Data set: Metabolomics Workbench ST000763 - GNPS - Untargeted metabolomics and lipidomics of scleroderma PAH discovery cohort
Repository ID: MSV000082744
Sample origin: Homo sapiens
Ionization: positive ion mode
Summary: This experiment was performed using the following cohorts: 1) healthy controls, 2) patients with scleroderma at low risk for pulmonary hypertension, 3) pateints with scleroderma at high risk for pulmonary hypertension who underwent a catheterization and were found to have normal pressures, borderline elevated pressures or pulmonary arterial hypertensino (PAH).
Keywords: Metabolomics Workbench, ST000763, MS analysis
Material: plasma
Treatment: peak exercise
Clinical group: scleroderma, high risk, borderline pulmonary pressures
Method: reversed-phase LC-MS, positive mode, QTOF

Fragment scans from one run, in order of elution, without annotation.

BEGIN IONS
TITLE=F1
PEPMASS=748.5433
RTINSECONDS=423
88.113 88
184.073 191
185.078 52
186.077 18
748.544 999
END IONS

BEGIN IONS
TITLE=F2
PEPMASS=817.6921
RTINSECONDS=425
184.073 164
634.524 42
758.520 190
759.635 999
817.680 303
END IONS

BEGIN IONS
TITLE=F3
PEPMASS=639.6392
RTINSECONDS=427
88.113 431
264.269 60
534.523 197
552.537 83
639.640 999
END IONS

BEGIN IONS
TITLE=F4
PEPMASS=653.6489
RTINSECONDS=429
101.112 33
102.129 409
264.268 120
265.273 91
266.274 56
282.277 25
516.505 45
517.525 24
534.520 287
535.508 20
535.528 80
536.530 455
552.539 138
553.534 64
554.521 21
554.548 153
653.649 999
END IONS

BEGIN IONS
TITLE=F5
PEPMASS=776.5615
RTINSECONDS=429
184.073 60
307.297 8
385.275 200
392.292 102
508.283 11
635.538 65
776.570 999
END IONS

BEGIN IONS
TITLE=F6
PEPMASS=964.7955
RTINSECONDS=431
413.269 120
574.516 999
964.790 552
END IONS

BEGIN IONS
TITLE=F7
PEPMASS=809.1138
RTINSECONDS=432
184.072 164
580.535 139
624.549 105
624.568 106
625.572 736
626.515 45
626.578 97
627.538 96
627.549 40
721.547 45
722.565 54
748.561 393
749.564 999
750.565 334
751.504 88
751.536 62
785.652 131
788.637 51
789.615 94
792.521 56
807.098 51
809.110 693
END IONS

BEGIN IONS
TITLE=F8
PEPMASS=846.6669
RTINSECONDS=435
184.073 144
788.617 999
END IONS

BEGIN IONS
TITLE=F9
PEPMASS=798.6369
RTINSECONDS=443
149.024 16
167.034 6
184.074 114
279.160 8
391.286 100
615.578 15
738.571 7
739.571 37
798.639 999
END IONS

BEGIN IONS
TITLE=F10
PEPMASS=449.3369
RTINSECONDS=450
59.063 626
419.312 149
449.338 999
END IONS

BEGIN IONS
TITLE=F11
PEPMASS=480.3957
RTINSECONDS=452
88.113 755
89.117 338
480.398 999
END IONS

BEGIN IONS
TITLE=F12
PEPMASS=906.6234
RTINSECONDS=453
638.587 33
762.569 119
821.651 544
824.549 24
848.649 114
906.630 999
END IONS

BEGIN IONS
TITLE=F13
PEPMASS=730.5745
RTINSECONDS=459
339.288 299
392.296 194
462.300 22
589.551 99
712.554 17
730.571 999
END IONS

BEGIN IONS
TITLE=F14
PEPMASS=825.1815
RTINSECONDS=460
184.073 999
185.075 95
642.572 60
652.588 49
766.539 343
766.572 189
810.660 93
811.655 50
813.678 260
814.685 290
819.645 108
823.014 46
END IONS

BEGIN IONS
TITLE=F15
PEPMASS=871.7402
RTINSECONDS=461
184.073 147
811.648 50
813.684 999
871.734 209
END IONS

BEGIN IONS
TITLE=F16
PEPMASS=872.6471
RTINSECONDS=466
184.073 125
813.577 85
813.689 76
814.685 999
872.650 699
END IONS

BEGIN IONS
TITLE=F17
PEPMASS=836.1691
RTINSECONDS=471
184.074 55
652.601 708
653.608 333
776.592 999
777.592 696
823.650 146
823.689 59
END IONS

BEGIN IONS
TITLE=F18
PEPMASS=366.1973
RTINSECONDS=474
88.113 425
201.047 96
223.112 57
279.095 999
282.185 45
366.199 254
END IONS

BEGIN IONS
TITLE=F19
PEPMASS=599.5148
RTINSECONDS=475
59.064 191
201.155 11
209.083 11
231.095 17
413.256 26
599.515 999
END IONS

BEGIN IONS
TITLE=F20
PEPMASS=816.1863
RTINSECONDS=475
184.073 955
185.084 70
265.275 63
635.612 98
640.623 164
748.610 177
764.578 268
764.619 107
765.593 176
797.668 383
797.698 73
807.701 579
808.555 459
808.605 110
808.691 669
816.192 999
END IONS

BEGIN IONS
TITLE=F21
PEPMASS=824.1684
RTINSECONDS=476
640.601 622
641.605 324
764.595 999
765.593 719
824.162 267
END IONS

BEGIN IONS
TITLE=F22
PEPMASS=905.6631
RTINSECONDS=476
640.594 40
764.602 167
823.657 999
905.676 924
END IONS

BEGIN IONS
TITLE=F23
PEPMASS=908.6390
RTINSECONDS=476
764.588 151
823.667 743
908.647 999
END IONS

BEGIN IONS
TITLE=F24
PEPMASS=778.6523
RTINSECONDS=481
184.073 40
221.046 149
461.293 30
473.326 202
491.346 36
713.570 30
718.450 58
725.633 29
743.621 627
743.661 27
761.642 91
778.659 999
END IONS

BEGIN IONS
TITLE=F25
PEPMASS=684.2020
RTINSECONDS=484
147.064 9
207.031 19
221.084 39
267.001 15
281.052 25
295.105 9
341.019 153
355.069 94
400.983 16
429.088 220
684.202 999
END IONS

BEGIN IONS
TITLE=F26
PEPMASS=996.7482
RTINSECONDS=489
291.236 54
304.020 51
307.230 50
655.504 69
671.485 142
837.679 258
838.669 140
838.703 118
877.559 90
900.698 72
913.504 43
935.636 46
936.570 84
936.652 999
961.692 55
961.725 98
965.638 66
979.721 637
END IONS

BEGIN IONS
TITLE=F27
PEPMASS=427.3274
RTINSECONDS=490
84.082 21
86.098 10
88.114 31
102.129 28
118.922 11
162.945 120
184.074 17
185.118 116
203.131 12
222.019 49
259.087 11
264.269 150
295.207 14
324.314 13
326.165 21
340.223 10
418.321 237
418.828 11
427.327 999
END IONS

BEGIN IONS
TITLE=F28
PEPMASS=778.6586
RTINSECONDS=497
221.048 137
237.043 41
461.296 53
473.332 266
713.577 36
725.621 53
743.625 833
761.629 103
778.657 999
END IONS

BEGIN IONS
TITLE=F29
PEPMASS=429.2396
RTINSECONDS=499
88.113 36
89.116 8
102.129 27
103.131 7
163.112 10
165.091 64
177.090 7
342.203 6
383.332 28
429.241 999
END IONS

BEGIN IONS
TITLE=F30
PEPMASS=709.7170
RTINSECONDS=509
88.114 266
236.239 18
604.605 134
622.614 64
709.718 999
END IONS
